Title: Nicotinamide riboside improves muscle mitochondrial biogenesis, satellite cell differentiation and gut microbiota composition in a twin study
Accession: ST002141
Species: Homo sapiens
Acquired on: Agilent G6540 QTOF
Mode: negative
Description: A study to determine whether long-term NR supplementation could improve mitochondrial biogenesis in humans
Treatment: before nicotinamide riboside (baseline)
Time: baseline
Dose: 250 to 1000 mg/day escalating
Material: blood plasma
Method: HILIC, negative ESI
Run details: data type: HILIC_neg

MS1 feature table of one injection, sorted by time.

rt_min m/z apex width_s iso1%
8.74 228.992 9.2e2 10 -
8.74 505.001 8.9e2 20 -
8.74 554.993 8.5e2 4 -
8.75 599.004 8.1e2 10 -
8.76 268.989 9.9e2 12 -
8.76 719.002 8.2e2 18 -
8.76 434.995 8.2e2 12 -
8.77 472.999 9.1e2 29 -
8.78 316.987 9.4e2 5 -
8.78 338.991 8.1e2 8 -
8.79 333.000 9.9e2 8 -
8.80 482.994 9.0e2 47 -
8.81 522.999 9.7e2 13 -
8.81 396.994 8.6e2 23 -
8.82 635.001 8.1e2 26 -
8.83 376.988 1.2e3 22 -
8.83 218.988 9.9e2 55 -
8.85 420.997 9.9e2 7 -
8.86 318.987 1.1e3 9 -
8.86 457.001 8.3e2 4 -
8.88 356.998 1.2e3 9 -
8.88 314.990 1.0e3 29 -
8.88 550.998 8.8e2 24 -
8.89 226.978 9.1e2 8 -
8.89 654.994 8.6e2 13 -
8.90 452.997 8.6e2 7 -
8.90 581.002 8.2e2 18 -
8.90 446.987 8.1e2 4 -
8.91 341.003 9.7e2 13 -
8.93 490.993 1.1e3 12 -
8.93 356.995 9.7e2 68 -
8.93 268.986 9.3e2 6 -
8.93 400.999 8.8e2 6 -
8.93 596.999 8.6e2 17 -
8.94 244.990 1.2e3 12 -
8.94 466.995 9.4e2 18 -
8.95 228.993 8.4e2 7 -
8.96 358.996 1.2e3 46 -
8.96 584.994 8.5e2 24 -
9.00 468.996 9.0e2 6 -
